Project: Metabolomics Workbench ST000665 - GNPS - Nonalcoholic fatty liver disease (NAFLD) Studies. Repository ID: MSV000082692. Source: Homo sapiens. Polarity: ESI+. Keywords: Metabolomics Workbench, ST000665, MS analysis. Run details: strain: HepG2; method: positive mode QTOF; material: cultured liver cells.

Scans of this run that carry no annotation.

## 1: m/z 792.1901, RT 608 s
521.4515 / 100; 773.6487 / 100; 547.4629 / 80; 549.4911 / 76; 523.4691 / 54;
509.5842 / 43; 509.5690 / 39; 519.4440 / 35; 184.0686 / 28; 508.5849 / 27;
549.5143 / 24; 493.4305 / 23; 524.4947 / 16; 521.4653 / 16; 519.4709 / 16;
509.6139 / 15; 734.5584 / 9; 651.5401 / 9; 523.4916 / 8; 95.0858 / 7

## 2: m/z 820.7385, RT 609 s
549.4814 / 100; 547.4660 / 90; 521.4509 / 81; 575.4968 / 81; 577.5127 / 42;
820.7295 / 40; 803.7081 / 21; 603.5313 / 18; 523.4713 / 16; 551.0207 / 10;
237.2206 / 9; 818.1058 / 7; 550.8220 / 6; 551.3760 / 6; 550.4673 / 6;
311.2573 / 6; 313.2728 / 5; 265.2520 / 5; 551.2048 / 5; 239.2368 / 4;
519.4387 / 4; 219.2104 / 3

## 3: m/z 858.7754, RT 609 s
587.5018 / 100; 561.4864 / 73; 573.4864 / 57; 559.4694 / 37; 575.5005 / 37;
547.4692 / 34; 841.7236 / 26; 589.5170 / 19; 601.5149 / 15; 549.4828 / 12;
563.5041 / 8; 521.4518 / 8; 311.2582 / 7; 535.4727 / 7; 603.5321 / 6;
577.5165 / 6; 615.5312 / 6; 599.4985 / 5; 585.4863 / 5; 823.7145 / 5;
613.5137 / 4; 339.2904 / 4

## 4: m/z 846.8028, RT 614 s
575.4970 / 100; 547.4661 / 81; 549.4819 / 67; 573.4818 / 55; 603.5300 / 34;
601.5145 / 32; 829.7207 / 32; 577.5105 / 20; 311.2579 / 13; 339.2886 / 12;
521.4535 / 11; 237.2210 / 10; 577.0731 / 9; 844.0374 / 7; 313.2731 / 7;
263.2366 / 6; 811.7102 / 6; 265.2521 / 5; 576.5093 / 4; 219.2103 / 4;
576.8698 / 4; 135.1169 / 3

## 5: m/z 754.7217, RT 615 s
719.6899 / 100; 481.4582 / 34; 754.7192 / 28; 313.2731 / 19; 695.4637 / 16;
482.4630 / 10; 453.4329 / 10; 648.6975 / 9; 737.6825 / 8; 341.3025 / 7;
509.4608 / 7; 571.4755 / 6; 509.4799 / 6; 480.4540 / 6; 482.4478 / 4;
613.5045 / 3

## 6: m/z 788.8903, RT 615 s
788.8938 / 100; 184.0734 / 22; 185.0752 / 1

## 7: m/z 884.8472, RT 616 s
575.5029 / 100; 613.5180 / 42; 866.8309 / 37; 561.4866 / 37; 585.4877 / 35;
867.7418 / 34; 563.5028 / 25; 599.5037 / 16; 587.5035 / 16; 589.5178 / 15;
615.5332 / 15; 611.5027 / 11; 311.2578 / 9; 339.2894 / 9; 573.4872 / 8;
549.4879 / 7; 275.2366 / 7; 849.7328 / 5; 257.2255 / 5; 612.6083 / 5;
577.5198 / 4; 262.2525 / 4

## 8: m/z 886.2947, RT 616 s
886.2921 / 100; 581.8369 / 56; 576.5092 / 46; 867.8353 / 28; 613.8953 / 27;
575.5047 / 25; 586.4920 / 19; 868.7415 / 18; 614.5225 / 17; 562.4897 / 16;
563.5020 / 12; 613.5211 / 11; 577.5107 / 11; 585.4873 / 11; 587.5021 / 9;
869.7536 / 9; 561.4845 / 9; 615.5292 / 8; 600.5013 / 8; 590.5200 / 7;
564.5041 / 7; 601.5110 / 7

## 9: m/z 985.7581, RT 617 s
195.0360 / 100; 903.7400 / 15; 116.9682 / 5

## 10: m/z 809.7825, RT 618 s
536.4747 / 100; 538.4898 / 72; 550.4910 / 56; 535.4713 / 51; 564.5062 / 47;
524.4749 / 38; 537.4868 / 37; 552.5062 / 31; 549.4870 / 25; 523.4718 / 23;
563.5005 / 21; 510.4596 / 17; 551.5016 / 17; 522.4589 / 14; 566.5190 / 11;
509.4546 / 11; 578.5212 / 10; 521.4559 / 8; 565.5184 / 5; 577.5208 / 4;
313.2750 / 4; 792.7101 / 3

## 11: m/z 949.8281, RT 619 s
604.5372 / 100; 603.5333 / 62; 650.5205 / 51; 932.7750 / 33; 649.5167 / 22;
576.5011 / 11; 575.4998 / 7; 339.2888 / 6; 678.5476 / 6; 311.2376 / 5;
946.7612 / 4; 340.2913 / 3; 312.2393 / 3; 602.5183 / 3

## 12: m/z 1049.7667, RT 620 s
195.0359 / 100; 1049.7623 / 85; 855.7258 / 12; 116.9688 / 5
